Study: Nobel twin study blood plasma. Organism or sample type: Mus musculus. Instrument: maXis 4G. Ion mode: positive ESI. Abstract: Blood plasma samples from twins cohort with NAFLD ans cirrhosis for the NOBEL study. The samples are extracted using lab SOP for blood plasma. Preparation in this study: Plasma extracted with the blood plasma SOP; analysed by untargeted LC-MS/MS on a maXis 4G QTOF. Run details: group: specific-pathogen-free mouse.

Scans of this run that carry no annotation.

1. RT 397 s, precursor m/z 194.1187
- 194.1197 / 1000
- 135.0443 / 380
- 165.0086 / 147
- 149.0108 / 128
- 161.0499 / 128
- 184.9974 / 125
- 143.9834 / 112
- 171.9547 / 112
- 153.0473 / 109
- 153.9437 / 109
- 128.9889 / 99
- 123.0432 / 96
- 75.0484 / 93
- 95.0489 / 93
- 138.0638 / 93
- 83.0589 / 89
- 133.1016 / 89
- 108.9597 / 83
- 131.0009 / 80
- 188.9879 / 77
- 169.9481 / 73
- 148.9933 / 67
- 169.9674 / 67

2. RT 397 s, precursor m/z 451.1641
- 451.1628 / 1000
- 393.0852 / 749
- 337.0238 / 275
- 331.1285 / 209
- 449.1488 / 200
- 394.0846 / 139
- 395.1035 / 136
- 377.0949 / 135
- 387.1958 / 128
- 175.0164 / 120
- 117.0130 / 72
- 227.0525 / 65
- 163.0178 / 54
- 83.0486 / 48
- 270.0579 / 48
- 165.0272 / 48
- 147.1232 / 42
- 313.1215 / 34
- 231.0753 / 33
- 135.0218 / 32
- 136.9335 / 31
- 263.1661 / 30
- 371.1295 / 28
- 325.0233 / 27
- 249.1123 / 26
- 270.9919 / 26
- 312.2825 / 26
- 373.1958 / 26
- 147.0250 / 25
- 293.1952 / 25
- 396.1910 / 25
- 412.2787 / 25
- 413.1945 / 25
- 432.2217 / 25
- 137.0010 / 24
- 289.2153 / 24

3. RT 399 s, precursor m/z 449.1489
- 393.0894 / 1000
- 337.0217 / 370
- 449.1440 / 288
- 141.0697 / 114
- 289.2145 / 93
- 331.1326 / 93
- 175.0128 / 89
- 394.0929 / 82
- 212.0428 / 77
- 327.9948 / 69
- 433.1774 / 68
- 239.0405 / 67
- 421.1596 / 62
- 165.0277 / 60
- 359.1468 / 60
- 338.0316 / 56
- 123.0888 / 55
- 117.0687 / 54
- 261.0014 / 54
- 446.2093 / 52
- 109.0423 / 50
- 277.1083 / 50
- 313.1204 / 50
- 318.9203 / 50
- 199.0104 / 49
- 232.0918 / 49
- 353.2422 / 49
- 393.0092 / 49
- 163.1152 / 47
- 312.1728 / 47
- 359.2461 / 47
- 215.0541 / 46
- 274.9736 / 46
- 244.9971 / 44
- 121.1025 / 43
- 426.1919 / 43

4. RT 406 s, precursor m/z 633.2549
- 633.2546 / 1000
- 299.1380 / 717
- 300.1489 / 179
- 255.1113 / 175
- 327.1355 / 130
- 227.1176 / 119
- 243.1086 / 119
- 225.1026 / 105
- 427.1499 / 100
- 285.1226 / 99
- 205.1003 / 97
- 284.1161 / 93
- 271.1389 / 89
- 271.1097 / 87
- 224.1026 / 77
- 240.1219 / 77
- 190.0807 / 76
- 135.0029 / 75
- 207.1135 / 75
- 201.0996 / 74
- 299.0993 / 74
- 239.1219 / 72
- 301.1342 / 72
- 430.1689 / 72
- 188.0941 / 71
- 172.0802 / 69
- 211.1248 / 69
- 226.1111 / 67
- 136.0788 / 64
- 223.0919 / 64
- 297.1308 / 62
- 542.3904 / 60
- 326.1289 / 59
- 559.2225 / 57
- 431.2795 / 56
- 319.1764 / 54

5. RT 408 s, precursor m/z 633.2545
- 633.2606 / 1000
- 299.1420 / 511
- 581.2429 / 332
- 599.2502 / 268
- 480.2087 / 196
- 133.0862 / 180
- 463.2037 / 177
- 390.9618 / 141
- 427.1555 / 141
- 507.2079 / 141
- 281.0945 / 135
- 631.1519 / 135
- 255.1192 / 133
- 414.7307 / 127
- 417.1604 / 124
- 410.1449 / 119
- 500.1275 / 119
- 542.7961 / 119
- 256.1186 / 116
- 412.2699 / 116
- 245.0937 / 113
- 384.1643 / 110
- 532.1678 / 110
- 556.2038 / 110
- 199.0875 / 108
- 462.2008 / 108
- 572.7610 / 105
- 583.0072 / 105
- 136.0738 / 102
- 205.0983 / 102
- 418.2988 / 102
- 589.2839 / 102
- 429.1575 / 99
- 432.2009 / 99
- 472.9455 / 99
- 514.2314 / 99

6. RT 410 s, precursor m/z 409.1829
- 409.1835 / 1000
- 337.2048 / 86
- 341.0044 / 79
- 370.1430 / 77
- 179.0705 / 70
- 109.0992 / 67
- 317.1714 / 67
- 83.0886 / 63
- 175.0863 / 58
- 287.0529 / 57
- 358.2151 / 57
- 136.0711 / 55
- 117.0694 / 54
- 343.2681 / 54
- 295.1903 / 52
- 291.0776 / 51
- 343.1868 / 51
- 352.1913 / 51
- 381.1214 / 51
- 323.0000 / 49
- 357.2774 / 49
- 173.1346 / 48
- 217.0790 / 48
- 91.0193 / 47
- 149.0643 / 47
- 181.0551 / 47
- 203.1518 / 47
- 232.9438 / 47
- 174.8747 / 45
- 195.0604 / 45
- 215.1051 / 45
- 287.0952 / 45
- 351.1365 / 45
- 316.1485 / 44
- 391.1716 / 44
- 393.1992 / 44

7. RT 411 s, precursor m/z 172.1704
- 172.1696 / 1000
- 146.9973 / 211
- 150.0128 / 193
- 148.9857 / 135
- 129.9911 / 131
- 131.9304 / 128
- 111.0867 / 116
- 102.0911 / 107
- 130.9353 / 107
- 130.9677 / 101
- 149.9451 / 101
- 132.0013 / 89
- 138.9598 / 89
- 84.9575 / 83

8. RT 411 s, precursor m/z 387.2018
- 239.0563 / 1000
- 241.0727 / 769
- 195.0657 / 515
- 167.0710 / 386
- 149.0596 / 326
- 193.0464 / 290
- 197.0810 / 223
- 223.0647 / 208
- 125.0269 / 182
- 313.1315 / 173
- 169.0508 / 170
- 257.0675 / 162
- 240.0631 / 161
- 229.1092 / 160
- 177.0554 / 131
- 121.0674 / 129
- 297.1355 / 125
- 328.9779 / 113
- 221.0458 / 104
- 165.0589 / 101
- 123.0440 / 100
- 295.1143 / 100
- 151.0754 / 95
- 179.0733 / 95
- 211.0584 / 93
- 123.0792 / 88
- 147.0443 / 82
- 230.1181 / 78
- 151.0412 / 77
- 214.0851 / 77
- 231.1281 / 73
- 224.0630 / 70
- 387.2074 / 53
- 296.1371 / 52
- 276.9816 / 51
- 149.1353 / 50

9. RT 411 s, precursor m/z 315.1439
- 149.0595 / 1000
- 195.0674 / 502
- 123.0830 / 432
- 150.0625 / 249
- 119.0897 / 230
- 131.0046 / 193
- 171.0594 / 188
- 264.0914 / 188
- 268.0506 / 174
- 81.0352 / 169
- 159.1158 / 169
- 135.1161 / 164
- 251.0278 / 164
- 125.0961 / 160
- 269.9661 / 160
- 168.0246 / 155
- 169.0868 / 150
- 187.1522 / 150
- 239.0483 / 150
- 245.0201 / 150
- 263.1782 / 141
- 270.0671 / 136
- 313.1145 / 136
- 303.0902 / 131
- 253.1170 / 127
- 271.9962 / 127
- 186.0491 / 122
- 223.0610 / 122
- 272.8065 / 122
- 221.0633 / 117
- 288.0314 / 117
- 204.9711 / 108
- 225.0427 / 108
- 264.9253 / 103
- 161.0966 / 99
- 271.0858 / 99

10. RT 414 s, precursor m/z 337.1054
- 337.1042 / 1000
- 335.1977 / 220
- 307.1941 / 193
- 165.0880 / 169
- 155.0731 / 153
- 247.1646 / 149
- 302.1473 / 149
- 113.0619 / 146
- 225.0395 / 146
- 300.0078 / 146
- 154.0005 / 142
- 207.0889 / 142
- 136.0805 / 136
- 183.0705 / 136
- 260.9721 / 136
- 106.0672 / 132
- 136.9317 / 132
- 208.1382 / 132
- 80.9489 / 129
- 253.1900 / 129
- 211.0011 / 125
- 171.0306 / 122
- 240.9769 / 122
- 145.1009 / 119
- 239.1382 / 108
- 265.0234 / 108
- 269.1115 / 105
- 184.9871 / 102
- 331.0845 / 102
- 171.1427 / 98
- 128.9918 / 92
- 292.0759 / 92
- 107.0858 / 88
- 295.1501 / 88
- 133.9674 / 81
- 123.0792 / 78

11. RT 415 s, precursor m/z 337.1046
- 337.1019 / 1000
- 161.1349 / 243
- 145.0065 / 216
- 307.1472 / 202
- 288.1304 / 193
- 315.1870 / 193
- 209.0819 / 183
- 303.1658 / 174
- 205.0718 / 170
- 228.9072 / 170
- 250.1165 / 161
- 299.1189 / 161
- 320.1962 / 156
- 170.0296 / 151
- 209.1225 / 147
- 184.0739 / 138
- 252.1280 / 138
- 302.9478 / 138
- 220.1057 / 133
- 318.7044 / 128
- 222.9698 / 124
- 215.1421 / 119
- 227.1813 / 119
- 160.9496 / 115
- 168.9848 / 115
- 149.1361 / 110
- 85.0302 / 106
- 213.1198 / 92
- 262.9232 / 87
- 297.0623 / 87
- 308.9287 / 55

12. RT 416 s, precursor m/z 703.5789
- 184.0746 / 1000
- 703.5842 / 174
- 417.2014 / 53
- 416.2014 / 51
- 124.9993 / 44
- 223.0596 / 39
- 700.1938 / 38
- 293.2133 / 37
- 186.0822 / 34
- 320.6936 / 32
- 512.0604 / 29
- 305.1012 / 27
- 326.1223 / 27
- 386.4574 / 27
- 622.0089 / 27
- 669.2167 / 27
- 699.8729 / 27
- 658.8022 / 27
- 89.0664 / 26
- 133.0630 / 26
- 645.0141 / 26
- 175.0607 / 25
- 523.2259 / 25
- 86.0974 / 24
- 97.0295 / 24
- 379.1859 / 24
- 473.1639 / 24
- 574.0536 / 24
- 177.1104 / 23
- 415.1412 / 23
- 561.3363 / 23
- 104.1096 / 22
- 403.7314 / 22
- 671.2679 / 22
- 185.0784 / 22
- 584.1213 / 22

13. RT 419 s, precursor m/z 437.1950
- 437.1967 / 1000
- 394.3058 / 122
- 426.2704 / 102
- 313.1292 / 92
- 321.1134 / 84
- 364.0025 / 82
- 370.3341 / 82
- 383.2112 / 82
- 400.2524 / 80
- 256.0046 / 76
- 306.9178 / 76
- 261.0308 / 74
- 115.0046 / 72
- 181.0826 / 72
- 361.1656 / 72
- 202.1691 / 70
- 209.0822 / 70
- 267.1308 / 70
- 316.2350 / 70
- 400.1438 / 70
- 172.8802 / 68
- 360.1585 / 68
- 148.1198 / 66
- 245.1145 / 66
- 378.1672 / 66
- 400.3297 / 66
- 116.0840 / 64
- 145.0979 / 64
- 234.1070 / 64
- 319.1870 / 64
- 154.9453 / 62
- 191.1435 / 62
- 210.8907 / 62
- 113.0599 / 60
- 199.0292 / 60
- 141.1294 / 58

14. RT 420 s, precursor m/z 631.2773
- 581.2391 / 1000
- 386.1920 / 727
- 599.2456 / 627
- 344.1800 / 316
- 582.2482 / 245
- 600.2479 / 241
- 531.1485 / 216
- 583.2469 / 209
- 416.1914 / 202
- 609.2219 / 199
- 573.1684 / 188
- 597.8151 / 184
- 347.8714 / 181
- 432.2119 / 181
- 339.1381 / 174
- 147.1162 / 170
- 315.1651 / 170
- 573.2457 / 170
- 90.0641 / 167
- 327.1387 / 163
- 387.1866 / 163
- 540.8793 / 163
- 300.1212 / 160
- 592.3650 / 160
- 166.0920 / 156
- 387.1442 / 156
- 240.1248 / 149
- 312.1205 / 149
- 432.2450 / 145
- 500.1277 / 142
- 209.1025 / 138
- 224.0960 / 138
- 480.2452 / 138
- 541.1639 / 138
- 178.1155 / 131
- 177.1688 / 128

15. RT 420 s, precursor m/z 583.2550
- 583.2620 / 1000
- 184.0736 / 385
- 335.0479 / 234
- 523.2449 / 206
- 580.3603 / 198
- 240.9008 / 183
- 488.2362 / 179
- 212.9421 / 175
- 240.9914 / 175
- 442.0938 / 175
- 223.1071 / 163
- 387.9541 / 163
- 217.1082 / 160
- 274.0676 / 160
- 383.1730 / 160
- 197.1088 / 156
- 313.1034 / 156
- 462.2047 / 156
- 98.9806 / 152
- 347.1831 / 152
- 186.0740 / 148
- 365.1751 / 148
- 488.2025 / 148
- 321.0104 / 144
- 386.0957 / 144
- 501.2027 / 144
- 526.0728 / 144
- 297.1630 / 140
- 490.9458 / 140
- 580.3029 / 140
- 115.9588 / 136
- 510.0811 / 136
- 209.0879 / 132
- 284.1077 / 132
- 360.1190 / 132
- 239.0920 / 128

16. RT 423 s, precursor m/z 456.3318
- 456.3258 / 1000
- 93.0685 / 249
- 326.0915 / 203
- 440.3066 / 199
- 434.5262 / 184
- 311.9747 / 165
- 401.0579 / 153
- 123.0810 / 146
- 357.0180 / 146
- 85.0263 / 142
- 95.0842 / 142
- 201.1638 / 138
- 361.1303 / 134
- 84.9683 / 130
- 123.0447 / 130
- 127.0356 / 130
- 189.1637 / 130
- 279.1664 / 126
- 121.0614 / 123
- 397.1861 / 123
- 411.1673 / 123
- 413.3101 / 123
- 263.0619 / 119
- 80.9502 / 115
- 414.1572 / 115
- 349.9224 / 111
- 363.2437 / 111
- 454.2221 / 111
- 331.2135 / 107
- 372.2255 / 100
- 411.7650 / 100
- 442.3763 / 100
- 209.1533 / 96
- 278.0786 / 96
- 345.1699 / 96
- 217.1587 / 92

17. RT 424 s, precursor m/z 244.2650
- 244.2684 / 1000
- 217.1143 / 162
- 83.0483 / 140
- 183.1041 / 130
- 167.0794 / 127
- 168.0577 / 123
- 209.0396 / 123
- 95.0064 / 120
- 150.9725 / 114
- 187.0694 / 107
- 157.0100 / 101
- 179.1469 / 97
- 170.0527 / 94
- 105.0306 / 91
- 205.1675 / 91
- 215.0648 / 88
- 213.0054 / 84
- 177.0900 / 78
- 190.1315 / 68
- 169.0652 / 65
- 198.9886 / 58

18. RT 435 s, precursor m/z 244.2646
- 244.2627 / 1000
- 139.1141 / 151
- 226.1775 / 148
- 120.9938 / 112
- 171.1079 / 109
- 172.9558 / 104
- 121.1014 / 101
- 187.0551 / 101
- 145.1092 / 96
- 189.1240 / 94
- 149.1285 / 88
- 153.0903 / 88
- 201.9186 / 88
- 226.9722 / 88
- 116.0045 / 86
- 220.9622 / 86
- 150.9711 / 83
- 161.0122 / 81
- 192.1816 / 81
- 226.2431 / 70
- 80.9495 / 55
- 110.1036 / 55

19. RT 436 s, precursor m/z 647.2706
- 647.2714 / 1000
- 299.1396 / 493
- 327.1316 / 150
- 581.2434 / 144
- 184.0779 / 140
- 257.1313 / 136
- 190.0878 / 122
- 89.0578 / 114
- 481.2450 / 112
- 283.1095 / 110
- 130.0645 / 97
- 543.1563 / 97
- 209.0675 / 93
- 225.1014 / 92
- 300.1449 / 90
- 227.1191 / 88
- 134.0812 / 86
- 249.1004 / 84
- 279.2428 / 84
- 314.1647 / 84
- 262.0121 / 82
- 321.1780 / 82
- 329.0558 / 82
- 420.0029 / 80
- 534.9590 / 78
- 123.1157 / 77
- 345.0107 / 75
- 477.2439 / 75
- 639.3400 / 75
- 381.1149 / 73
- 437.1891 / 73
- 546.9471 / 73
- 613.2477 / 73
- 205.0122 / 71
- 239.1257 / 71
- 256.1169 / 71

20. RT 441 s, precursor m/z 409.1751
- 409.1783 / 1000
- 341.1768 / 250
- 258.2195 / 162
- 287.1739 / 116
- 152.0228 / 111
- 239.7908 / 111
- 327.1818 / 111
- 361.1942 / 111
- 188.9673 / 102
- 175.0114 / 100
- 172.0365 / 97
- 168.9713 / 95
- 213.0855 / 95
- 83.0212 / 93
- 142.0573 / 93
- 223.9894 / 93
- 407.2751 / 93
- 221.1152 / 91
- 380.2640 / 91
- 119.0655 / 88
- 127.0077 / 84
- 137.0924 / 84
- 233.9156 / 84
- 140.0689 / 81
- 154.0143 / 81
- 347.0102 / 79
- 126.0329 / 77
- 222.0189 / 77
- 278.8934 / 77
- 262.2609 / 74
- 344.9377 / 74
- 393.0436 / 72
- 236.0828 / 70
- 303.8433 / 67
- 333.1021 / 67
- 99.0785 / 65

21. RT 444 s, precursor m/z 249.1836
- 249.1825 / 1000
- 178.0565 / 215
- 236.0892 / 169
- 135.0779 / 77
- 160.0476 / 61
- 247.0852 / 57
- 237.0946 / 55
- 135.0104 / 53
- 245.1122 / 43
- 119.0616 / 42
- 215.0773 / 41
- 147.0418 / 40
- 107.0828 / 37
- 136.9892 / 37
- 187.0616 / 37
- 245.2761 / 37
- 187.1142 / 35
- 229.1239 / 35
- 239.9484 / 35
- 169.0478 / 34
- 135.1058 / 33
- 177.0424 / 33
- 126.9871 / 30
- 171.0507 / 29
- 227.0605 / 29
- 119.0862 / 27
- 196.1432 / 25
- 237.1298 / 25
- 136.0785 / 24
- 206.9861 / 24
- 211.0541 / 24
- 191.0390 / 20
- 242.0384 / 20
- 131.0014 / 19
- 176.9999 / 19
- 130.8843 / 18

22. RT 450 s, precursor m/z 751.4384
- 437.1945 / 1000
- 438.1983 / 217
- 184.0741 / 185
- 439.2149 / 44
- 125.0028 / 37
- 260.0944 / 36
- 633.1910 / 30
- 165.0520 / 25
- 689.1731 / 25
- 307.1569 / 24
- 619.8829 / 24
- 313.8085 / 24
- 337.2294 / 24
- 599.2997 / 24
- 337.1614 / 23
- 738.3282 / 23
- 540.2407 / 22
- 279.0755 / 21
- 660.1184 / 21
- 262.2527 / 20
- 748.7808 / 20
- 341.1841 / 19
- 446.2923 / 19
- 478.2471 / 19
- 393.2006 / 18
- 437.1103 / 18
- 149.1008 / 18
- 187.9131 / 18
- 265.1378 / 18
- 453.1900 / 18
- 672.2469 / 18
- 204.0151 / 17
- 380.2417 / 17
- 666.4791 / 17
- 747.6506 / 17
- 294.1449 / 16

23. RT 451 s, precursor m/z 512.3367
- 512.3361 / 1000
- 196.9624 / 42
- 480.2892 / 42
- 510.8086 / 39
- 355.0887 / 39
- 497.2896 / 39
- 115.0537 / 37
- 462.2593 / 35
- 481.2806 / 34
- 482.2840 / 34
- 476.3399 / 33
- 188.0996 / 32
- 203.1784 / 32
- 487.1434 / 32
- 411.1581 / 30
- 321.1179 / 29
- 395.4829 / 29
- 426.2777 / 29
- 116.9642 / 29
- 148.0000 / 29
- 323.1538 / 29
- 468.2690 / 28
- 471.1092 / 28
- 151.0073 / 27
- 189.9550 / 27
- 232.9760 / 27
- 263.1407 / 27
- 89.0601 / 27
- 178.1232 / 27
- 487.4579 / 27
- 166.0950 / 26
- 232.1744 / 26
- 249.9701 / 26
- 91.0568 / 25
- 187.0303 / 25
- 265.1250 / 24

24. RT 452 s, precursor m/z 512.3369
- 512.3370 / 1000
- 209.1310 / 133
- 131.0050 / 126
- 482.2939 / 111
- 462.2589 / 109
- 447.0506 / 93
- 136.9366 / 90
- 124.0791 / 88
- 405.6552 / 83
- 333.1697 / 81
- 238.9505 / 75
- 119.0823 / 74
- 410.0057 / 74
- 469.1316 / 74
- 476.3154 / 74
- 140.0677 / 72
- 510.3380 / 72
- 100.1121 / 70
- 160.0574 / 70
- 214.0056 / 70
- 419.3107 / 70
- 170.1085 / 68
- 394.1840 / 65
- 137.0621 / 63
- 413.2063 / 61
- 359.2269 / 59
- 393.3079 / 59
- 464.2982 / 59
- 474.9368 / 59
- 185.0064 / 57
- 187.9738 / 57
- 188.1034 / 57
- 206.9446 / 57
- 227.1406 / 57
- 377.2229 / 56
- 509.3159 / 56

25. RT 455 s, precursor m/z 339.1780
- 339.1756 / 1000
- 337.2411 / 132
- 337.1077 / 57
- 337.1645 / 35
- 192.8945 / 27
- 291.1773 / 24
- 91.0535 / 22
- 215.0238 / 22
- 243.0988 / 22
- 242.0466 / 20
- 185.1384 / 19
- 299.3044 / 18
- 247.1707 / 18
- 121.0366 / 17
- 133.0310 / 17
- 184.0723 / 17
- 187.1494 / 17
- 141.0119 / 16
- 257.1894 / 16
- 159.0294 / 15
- 293.1184 / 15
- 145.0983 / 14
- 265.1030 / 14
- 289.1012 / 13
- 124.9980 / 11
- 335.1015 / 11
- 277.1338 / 10
- 207.0265 / 10
- 326.9021 / 8

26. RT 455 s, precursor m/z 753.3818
- 437.1931 / 1000
- 438.1987 / 244
- 184.0760 / 181
- 339.1781 / 61
- 439.1959 / 35
- 303.1293 / 18
- 337.1035 / 17
- 277.1080 / 16
- 343.0284 / 16
- 437.2558 / 16
- 340.1795 / 15
- 589.3138 / 15
- 415.2155 / 15
- 385.1725 / 14
- 343.1722 / 14
- 666.1419 / 14
- 436.0837 / 14
- 492.4960 / 14
- 608.8104 / 13
- 476.2441 / 13
- 185.0740 / 13
- 393.2443 / 12
- 385.2217 / 12
- 429.2472 / 12
- 596.2209 / 12
- 296.0388 / 11
- 351.0047 / 11
- 361.2026 / 11
- 303.1000 / 11
- 362.0339 / 11
- 337.2304 / 10
- 340.2051 / 10
- 394.9042 / 10
- 579.2954 / 10

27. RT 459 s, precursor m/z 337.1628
- 337.1629 / 1000
- 245.2355 / 43
- 335.2162 / 40
- 93.0768 / 36
- 83.0867 / 33
- 317.1794 / 31
- 222.8829 / 29
- 331.2095 / 29
- 263.1161 / 27
- 131.0015 / 26
- 187.1514 / 26
- 166.0488 / 25
- 291.1429 / 24
- 335.0277 / 23
- 179.0376 / 21
- 139.0074 / 20
- 143.0114 / 20
- 143.0865 / 20
- 262.8987 / 20
- 297.0130 / 20
- 327.2159 / 20
- 172.1135 / 18
- 243.0515 / 14

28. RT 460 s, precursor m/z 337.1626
- 337.1628 / 1000
- 291.1433 / 107
- 81.0731 / 101
- 178.0756 / 93
- 166.0258 / 91
- 133.0650 / 87
- 170.1482 / 79
- 286.1407 / 79
- 86.0979 / 77
- 154.0881 / 75
- 266.1553 / 75
- 335.1292 / 71
- 332.1820 / 69
- 181.0274 / 67
- 167.0051 / 63
- 268.0340 / 63
- 277.1456 / 61
- 104.1100 / 59
- 176.9433 / 59
- 335.2151 / 53
- 97.0646 / 51
- 335.1819 / 51
- 191.1034 / 49
- 165.1283 / 48
- 297.0099 / 44
- 289.9337 / 42
- 332.2177 / 34

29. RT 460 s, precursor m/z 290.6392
- 240.1007 / 1000
- 129.0716 / 814
- 189.0909 / 688
- 184.0733 / 551
- 125.0000 / 488
- 143.0882 / 483
- 171.0835 / 342
- 167.0482 / 302
- 269.0337 / 268
- 121.0230 / 249
- 160.1090 / 219
- 144.0914 / 210
- 158.0466 / 210
- 184.9836 / 200
- 187.0803 / 195
- 199.0736 / 185
- 104.1051 / 181
- 119.0866 / 171
- 273.2025 / 151
- 99.0806 / 146
- 201.0077 / 137
- 214.9774 / 137
- 210.9724 / 132
- 172.9552 / 127
- 255.0531 / 127
- 265.1256 / 127
- 255.1326 / 122
- 270.0433 / 122
- 112.9927 / 117
- 216.9773 / 117
- 228.9667 / 117
- 252.0771 / 117
- 196.9450 / 112
- 217.0757 / 112
- 198.9649 / 107
- 255.0809 / 98

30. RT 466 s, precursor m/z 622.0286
- 622.0298 / 1000
- 540.0107 / 112
- 477.9865 / 63
- 227.9258 / 48
- 564.3068 / 45
- 212.9140 / 43
- 243.9417 / 42
- 245.9377 / 42
- 229.9203 / 40
- 89.0599 / 39
- 247.9333 / 38
- 248.9151 / 35
- 475.9923 / 35
- 186.9629 / 33
- 290.9312 / 33
- 228.9120 / 30
- 331.9528 / 29
- 558.0098 / 29
- 285.9471 / 27
- 289.9445 / 27
- 341.1817 / 27
- 373.9607 / 26
- 505.2293 / 25
- 246.9182 / 24
- 349.1258 / 24
- 603.0171 / 24
- 413.9823 / 24
- 455.9794 / 24
- 274.9284 / 23
- 353.9520 / 23
- 309.9551 / 21
- 104.1098 / 20
- 184.0711 / 20
- 331.1262 / 20
- 393.9922 / 20
- 268.9912 / 19

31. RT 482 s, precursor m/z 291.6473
- 125.0003 / 1000
- 240.1008 / 1000
- 184.0735 / 749
- 86.0982 / 517
- 104.1087 / 373
- 136.9309 / 343
- 216.9810 / 295
- 166.0639 / 290
- 112.9923 / 282
- 180.9568 / 266
- 198.9678 / 266
- 181.0283 / 217
- 255.1295 / 193
- 210.9671 / 186
- 162.9458 / 184
- 118.9222 / 182
- 81.0711 / 160
- 283.1432 / 157
- 231.0713 / 144
- 275.2126 / 118
- 127.0055 / 100
- 243.0870 / 100
- 183.0320 / 97
- 131.0023 / 93
- 105.0711 / 91
- 79.0587 / 89
- 241.1054 / 87
- 155.0393 / 80
- 229.9678 / 76
- 91.0524 / 75
- 253.1067 / 75
- 121.1028 / 71
- 264.1344 / 71

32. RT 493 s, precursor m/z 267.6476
- 240.1007 / 1000
- 184.0742 / 630
- 125.0010 / 253
- 136.9321 / 252
- 118.9210 / 230
- 162.9492 / 203
- 104.1084 / 190
- 112.9920 / 129
- 139.0326 / 112
- 198.9676 / 109
- 241.1056 / 104
- 181.0250 / 101
- 180.9566 / 74
- 185.0820 / 67
- 122.0185 / 63
- 192.9633 / 58
- 150.0374 / 54
- 236.9734 / 52
- 142.1362 / 51
- 258.0444 / 49
- 121.0227 / 48
- 178.0520 / 45
- 140.0352 / 44
- 129.9905 / 42
- 95.0881 / 40
- 86.0956 / 39

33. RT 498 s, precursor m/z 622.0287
- 622.0292 / 1000
- 540.0023 / 132
- 184.0743 / 94
- 413.9755 / 73
- 245.9360 / 69
- 477.9927 / 63
- 227.9260 / 59
- 269.9330 / 54
- 290.9228 / 53
- 331.9568 / 50
- 125.9922 / 49
- 411.9788 / 45
- 363.2892 / 44
- 248.9116 / 35
- 558.0083 / 29
- 104.1101 / 28
- 475.9892 / 24
- 271.9290 / 24
- 309.9587 / 22
- 275.9151 / 21
- 225.9344 / 20
- 248.9841 / 20
- 435.1610 / 20
- 205.9858 / 19
- 228.9123 / 19
- 599.4199 / 19
- 290.0138 / 18
- 267.9432 / 18
- 274.9269 / 18
- 184.9674 / 17
- 601.6110 / 17
- 243.9427 / 16
- 343.2081 / 16
- 473.7622 / 16
- 192.9709 / 16
- 227.9625 / 16

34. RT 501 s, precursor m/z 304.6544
- 184.0765 / 1000
- 240.0997 / 310
- 104.1098 / 263
- 86.0976 / 246
- 91.0555 / 241
- 212.2379 / 241
- 95.0844 / 224
- 266.1169 / 220
- 112.9942 / 181
- 145.1025 / 181
- 281.1213 / 181
- 196.9888 / 177
- 167.1031 / 160
- 251.0924 / 151
- 148.9760 / 147
- 118.9245 / 142
- 154.9413 / 142
- 234.9851 / 142
- 155.0141 / 116
- 163.0834 / 116
- 297.1485 / 116
- 209.9624 / 112
- 198.9677 / 108
- 210.9651 / 108
- 277.0179 / 108
- 221.0906 / 95
- 301.0040 / 82
- 244.0072 / 78
- 162.0610 / 69
- 237.9858 / 60

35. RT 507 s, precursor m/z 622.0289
- 622.0294 / 1000
- 184.0735 / 201
- 540.0124 / 111
- 245.9372 / 81
- 104.1086 / 58
- 393.9665 / 53
- 477.9951 / 51
- 576.2949 / 51
- 227.9274 / 45
- 229.9246 / 38
- 475.9918 / 38
- 243.9404 / 37
- 208.9679 / 34
- 619.4365 / 34
- 267.9430 / 31
- 558.0152 / 31
- 89.0578 / 30
- 185.0760 / 30
- 332.9338 / 30
- 289.9440 / 29
- 339.2902 / 29
- 363.2996 / 29
- 342.1930 / 28
- 509.2708 / 28
- 86.1002 / 28
- 212.9202 / 27
- 247.9322 / 27
- 476.0614 / 27
- 618.9208 / 27
- 270.9197 / 26
- 311.9436 / 26
- 246.9189 / 25
- 194.9654 / 24
- 290.9297 / 24
- 494.0001 / 23
- 164.9591 / 23

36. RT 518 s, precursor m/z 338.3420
- 338.3409 / 1000
- 135.1196 / 195
- 303.3030 / 153
- 97.1029 / 136
- 321.3252 / 114
- 212.2025 / 111
- 100.0745 / 94
- 137.1363 / 91
- 121.1028 / 90
- 95.0847 / 82
- 153.1312 / 79
- 322.3174 / 72
- 321.2959 / 71
- 107.0875 / 68
- 304.3083 / 67
- 184.1792 / 64
- 142.1225 / 62
- 83.0868 / 48
- 282.1601 / 47
- 247.0284 / 46
- 257.9711 / 46
- 249.1960 / 44
- 84.0899 / 43
- 97.0666 / 43
- 167.1058 / 42
- 168.1477 / 42
- 111.0796 / 41
- 93.0690 / 40
- 254.2466 / 40
- 268.2740 / 40
- 83.0499 / 39
- 167.1407 / 39
- 279.2780 / 39
- 96.0888 / 38
- 128.1085 / 38
- 81.0729 / 37

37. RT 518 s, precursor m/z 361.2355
- 361.2322 / 1000
- 133.0325 / 214
- 163.0730 / 181
- 131.0860 / 128
- 217.1221 / 122
- 240.0933 / 119
- 303.2400 / 119
- 147.1140 / 117
- 134.0691 / 111
- 275.0465 / 103
- 111.0806 / 94
- 166.0658 / 92
- 298.1888 / 86
- 237.1474 / 83
- 134.9931 / 78
- 341.2571 / 78
- 97.0646 / 72
- 166.0879 / 67
- 165.0292 / 58
- 184.0752 / 58
- 155.9740 / 53
- 359.0692 / 44
- 185.1269 / 31

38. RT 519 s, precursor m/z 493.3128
- 493.3156 / 1000
- 184.0739 / 914
- 104.1074 / 351
- 125.0014 / 94
- 478.3369 / 71
- 290.1627 / 62
- 86.0993 / 57
- 371.7650 / 44
- 185.0826 / 41
- 313.2772 / 41
- 409.7604 / 36
- 238.1872 / 33
- 252.1026 / 33
- 105.1092 / 33
- 301.1598 / 33
- 331.6834 / 33
- 475.6878 / 33
- 306.2411 / 31
- 491.3535 / 30
- 383.2114 / 27
- 325.0063 / 26
- 439.9371 / 26
- 89.0600 / 26
- 147.0972 / 25
- 260.1122 / 25
- 448.7563 / 25
- 145.0507 / 24
- 237.9969 / 24
- 377.2387 / 24
- 385.3092 / 24
- 426.1994 / 24
- 475.3268 / 24
- 83.0859 / 24
- 96.0510 / 24
- 101.0574 / 24
- 181.0730 / 24

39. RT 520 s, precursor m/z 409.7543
- 341.1787 / 1000
- 184.0728 / 370
- 337.2048 / 369
- 345.2058 / 225
- 342.1883 / 205
- 355.2143 / 202
- 389.2989 / 183
- 359.1877 / 169
- 86.0970 / 155
- 323.1803 / 117
- 313.2052 / 112
- 124.9995 / 107
- 339.2337 / 107
- 162.9490 / 104
- 180.9575 / 104
- 195.0977 / 98
- 163.0184 / 94
- 343.1859 / 94
- 391.2801 / 91
- 363.2520 / 84
- 205.0821 / 83
- 107.0845 / 81
- 216.9886 / 79
- 139.9604 / 78
- 173.0296 / 78
- 210.1331 / 74
- 327.2842 / 73
- 192.9606 / 71
- 90.9951 / 69
- 346.7223 / 69
- 379.7428 / 68
- 346.2343 / 66
- 380.2640 / 66
- 166.0348 / 63
- 196.0439 / 63
- 380.7659 / 63

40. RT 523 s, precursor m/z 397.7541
- 337.2037 / 1000
- 319.1940 / 249
- 311.1888 / 245
- 355.2175 / 205
- 299.1609 / 182
- 338.2040 / 164
- 124.9995 / 150
- 81.0693 / 131
- 339.3432 / 128
- 338.3343 / 126
- 222.0874 / 121
- 380.3222 / 107
- 329.2053 / 92
- 198.9655 / 82
- 379.3077 / 70
- 379.7564 / 68
- 97.1023 / 65
- 267.1454 / 65
- 199.1095 / 61
- 326.1268 / 61
- 330.2094 / 61
- 86.1010 / 60
- 148.0486 / 60
- 148.0874 / 60
- 162.9469 / 60
- 239.1726 / 60
- 367.1607 / 60
- 101.0954 / 58
- 341.2073 / 58
- 388.7540 / 58
- 163.0147 / 57
- 91.0558 / 55
- 177.1625 / 55
- 178.9196 / 55
- 189.0414 / 55
- 199.0773 / 55
